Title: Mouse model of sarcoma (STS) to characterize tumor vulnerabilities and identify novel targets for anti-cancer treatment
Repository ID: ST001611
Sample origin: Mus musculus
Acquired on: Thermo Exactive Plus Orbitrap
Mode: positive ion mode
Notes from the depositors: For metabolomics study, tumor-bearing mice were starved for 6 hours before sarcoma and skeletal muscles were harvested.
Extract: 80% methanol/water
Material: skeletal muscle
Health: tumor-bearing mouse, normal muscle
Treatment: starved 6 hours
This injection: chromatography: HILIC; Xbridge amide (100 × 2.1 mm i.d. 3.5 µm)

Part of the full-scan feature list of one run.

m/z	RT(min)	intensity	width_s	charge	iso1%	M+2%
308.091	7.65	1.0e8	6	1	11	4
148.061	7.65	5.2e7	6	1	6	1
130.050	7.65	1.6e7	5	1	5	-
84.044	7.65	9.5e6	6	-	-	-
102.055	7.65	3.1e6	5	1	4	-
143.082	7.65	2.5e6	6	1	6	-
179.049	7.65	1.6e6	5	-	-	-
325.043	7.65	1.2e6	7	1	8	-
330.073	7.65	8.6e5	5	-	-	-
166.086	7.65	8.3e5	6	-	-	-
233.059	7.65	6.7e5	5	-	-	-
615.176	7.65	6.4e5	5	-	-	-
110.027	7.67	6.3e6	6	-	-	-
656.139	7.67	4.5e6	6	1	26	7
496.108	7.67	4.0e6	5	1	16	-
696.117	7.67	1.3e6	5	-	-	-
521.069	7.67	9.1e5	5	1	17	-
146.081	7.67	7.0e5	3	-	-	-
349.055	7.69	9.1e7	5	1	11	2
137.046	7.69	6.0e7	5	1	5	-
697.101	7.69	1.5e7	5	1	24	6
132.066	7.69	4.6e6	5	1	12	-
133.074	7.69	2.2e6	3	-	-	-
160.097	7.69	1.7e6	6	1	6	-
233.067	7.69	1.3e6	5	-	-	-
371.036	7.69	1.2e6	5	-	-	-
458.074	7.69	9.8e5	5	-	-	-
97.028	7.69	9.6e5	7	-	-	-
138.043	7.69	8.8e5	5	-	-	-
212.043	7.71	3.1e6	5	-	-	-
262.129	7.71	1.9e6	5	-	-	-
134.045	7.71	1.3e6	6	-	-	-
438.102	7.71	8.6e5	5	-	-	-
86.060	7.71	8.3e5	7	-	-	-
213.016	7.71	8.2e5	6	-	-	-
249.156	7.71	7.8e5	6	-	-	-
356.076	7.71	7.1e5	5	-	-	-
480.125	7.73	2.3e7	5	1	15	3
132.083	7.73	8.7e6	7	-	-	-
132.084	7.73	4.4e6	7	-	-	-
132.087	7.73	2.4e6	6	-	-	-
132.026	7.73	1.1e6	9	-	-	-
72.055	7.73	5.4e5	5	-	-	-
90.055	7.74	3.9e7	8	1	3	-
611.193	7.74	7.5e6	6	1	23	5
742.263	7.74	2.1e6	5	-	-	-
852.308	7.74	9.0e5	5	-	-	-
87.055	7.74	4.9e5	7	-	-	-
132.077	7.76	2.1e9	6	1	4	-
263.146	7.76	1.4e8	7	1	8	1
133.080	7.76	9.2e7	6	1	2	-
133.074	7.76	2.2e7	7	1	4	-
525.286	7.76	2.1e7	5	1	18	3
114.066	7.76	1.6e7	8	1	4	-
394.216	7.76	5.3e6	5	1	11	-
492.194	7.76	2.4e6	5	1	11	-
264.143	7.76	2.3e6	5	-	-	-
754.331	7.76	1.7e6	5	1	28	-
623.263	7.76	1.6e6	5	-	-	-
656.355	7.76	1.1e6	5	-	-	-
136.048	7.76	1.0e6	8	-	-	-
87.079	7.76	9.0e5	7	-	-	-
115.050	7.76	7.3e5	7	-	-	-
885.401	7.76	6.3e5	5	-	-	-
787.424	7.76	6.1e5	5	-	-	-
578.416	7.76	5.4e5	7	1	43	-
170.033	7.76	4.9e5	8	-	-	-
109.029	7.78	3.5e6	6	-	-	-
654.246	7.78	3.4e6	7	1	21	-
785.316	7.78	2.0e6	5	1	29	-
154.059	7.78	1.3e6	8	-	-	-
523.177	7.78	5.2e5	6	-	-	-
690.176	7.78	5.0e5	5	-	-	-
795.186	7.80	2.2e6	6	1	33	-
559.107	7.80	1.3e6	6	-	-	-
162.103	7.80	5.2e5	5	-	-	-
664.117	7.82	7.8e6	6	1	24	6
392.107	7.82	2.1e6	6	1	14	-
123.056	7.82	1.5e6	5	-	-	-
74.060	7.82	6.3e5	3	-	-	-
98.975	7.82	4.9e5	5	-	-	-
162.113	7.84	2.9e8	6	1	7	-
104.107	7.84	2.7e7	3	-	-	-
109.029	7.84	6.4e6	6	1	7	-
428.037	7.84	4.6e6	8	1	11	2
76.039	7.84	3.3e6	3	1	4	-
175.108	7.84	9.5e5	6	-	-	-
163.110	7.84	9.3e5	6	-	-	-
332.562	7.84	7.1e5	6	2	29	-
145.050	7.84	5.7e5	7	-	-	-
136.062	7.84	5.6e5	10	-	-	-
102.091	7.84	5.1e5	7	-	-	-
127.039	7.86	3.2e7	6	1	7	-
521.067	7.86	3.1e7	5	1	13	4
98.984	7.86	2.9e7	7	-	-	-
225.016	7.86	2.5e7	6	1	6	1
336.069	7.86	2.5e7	6	1	8	2
243.027	7.86	2.3e7	8	1	6	2
261.037	7.86	1.8e7	7	1	6	2
207.006	7.86	1.5e7	6	1	6	1
120.066	7.86	8.8e6	8	1	5	-
380.096	7.86	7.4e6	6	1	10	3
278.064	7.86	6.2e6	7	1	8	2
503.057	7.86	4.4e6	5	1	11	-
283.019	7.86	2.9e6	7	1	7	-
350.085	7.86	2.7e6	6	1	9	-
74.060	7.86	1.7e6	6	-	-	-
85.028	7.86	1.5e6	6	-	-	-
102.055	7.86	1.5e6	8	1	4	-
781.097	7.86	1.1e6	5	-	-	-
609.085	7.86	1.0e6	7	1	24	-
81.034	7.86	7.5e5	8	1	7	-
194.118	7.86	7.4e5	13	1	18	-
140.995	7.86	7.1e5	7	-	-	-
129.066	7.86	6.3e5	6	-	-	-
298.993	7.86	6.0e5	7	-	-	-
485.046	7.86	4.9e5	5	-	-	-
322.993	7.86	4.9e5	7	-	-	-
444.032	7.86	4.8e5	7	-	-	-
613.160	7.88	1.3e6	6	1	20	-
339.097	7.88	1.2e6	6	1	12	-
76.076	7.88	9.6e5	6	-	-	-
543.051	7.88	6.8e5	6	-	-	-
104.107	7.90	9.5e7	5	-	-	-
229.155	7.90	7.7e7	6	1	12	1
322.071	7.90	3.5e6	6	1	12	2
230.152	7.90	6.6e5	6	-	-	-
234.087	7.90	5.4e5	6	-	-	-
307.084	7.90	4.9e5	6	-	-	-
508.004	7.92	1.9e6	7	1	11	-
84.044	7.94	1.3e7	3	1	6	-
407.106	7.94	1.2e6	6	1	15	-
529.973	7.94	8.1e5	7	1	25	16
104.111	7.94	7.9e5	9	-	-	-
348.134	7.94	5.0e5	7	1	14	-
147.077	7.96	1.2e8	6	1	6	1
130.050	7.96	9.8e7	6	1	6	1
258.110	7.96	6.9e7	6	1	9	1
105.110	7.96	5.7e6	12	1	2	-
198.089	7.96	4.6e6	9	1	7	1
148.074	7.96	8.9e5	6	-	-	-
140.002	7.96	8.8e5	12	-	-	-
329.159	7.96	7.1e5	8	1	12	-
495.124	7.96	6.5e5	6	1	15	-
389.180	7.96	5.8e5	6	1	14	-
84.044	7.97	2.0e7	6	1	4	-
241.155	7.97	2.9e6	6	1	12	-
176.128	7.97	2.4e6	6	1	7	-
169.059	7.97	2.3e6	7	-	-	-
101.071	7.97	1.9e6	7	1	4	-
280.092	7.97	7.6e5	6	-	-	-
88.039	7.99	1.2e6	5	-	-	-
146.118	8.01	3.6e7	5	1	8	-
357.214	8.01	3.2e6	8	1	17	-
366.080	8.01	6.5e5	8	1	8	-
160.133	8.03	2.1e8	4	1	9	1
133.061	8.03	3.6e6	7	1	5	-
216.063	8.03	2.4e6	6	-	-	-
176.103	8.05	2.0e7	7	1	6	1
159.077	8.05	1.6e7	7	1	5	-
106.050	8.05	1.0e7	8	1	3	1
142.027	8.05	1.6e6	10	1	5	-
113.071	8.05	1.5e6	7	1	7	-
124.025	8.05	1.0e6	14	1	14	-
160.126	8.07	3.0e6	7	-	-	-
160.140	8.07	2.5e6	7	-	-	-
160.139	8.07	2.0e6	6	-	-	-
161.131	8.07	1.3e6	7	1	8	-
160.142	8.07	1.2e6	6	-	-	-
198.085	8.07	1.0e6	7	1	8	-
140.002	8.07	1.0e6	14	1	6	-
101.060	8.07	6.6e5	6	-	-	-
427.095	8.07	6.4e5	7	1	16	-
160.122	8.07	5.5e5	6	-	-	-
160.128	8.09	2.0e6	9	-	-	-
360.150	8.11	1.0e6	7	1	14	-
98.984	8.13	1.6e6	14	-	-	-
126.022	8.13	1.1e6	33	1	2	-
218.114	8.20	1.2e6	6	1	8	-
118.086	8.22	4.4e6	14	1	6	-
133.080	8.22	1.9e6	13	1	1	-
142.035	8.22	9.5e5	11	1	14	14
241.130	8.22	7.8e5	6	1	11	-
194.118	8.22	6.2e5	16	1	11	-
123.055	8.22	4.8e5	10	-	-	-
270.101	8.24	1.9e6	7	1	9	4
165.051	8.24	5.8e5	28	1	13	-
185.077	8.24	4.9e5	15	1	16	-
299.172	8.33	9.6e5	6	1	15	-
184.074	8.35	1.0e7	15	-	-	-
156.077	8.35	9.5e6	16	1	7	-
227.114	8.37	2.9e8	7	1	10	-
210.088	8.37	1.1e7	6	1	9	1
110.071	8.37	1.0e7	6	1	5	-
249.096	8.37	4.5e6	7	1	11	-
181.109	8.37	2.7e6	6	1	10	-
209.104	8.37	2.1e6	6	1	9	-
198.088	8.37	1.5e6	6	1	10	-
453.221	8.37	1.4e6	6	1	18	-
265.070	8.37	1.0e6	6	-	-	-
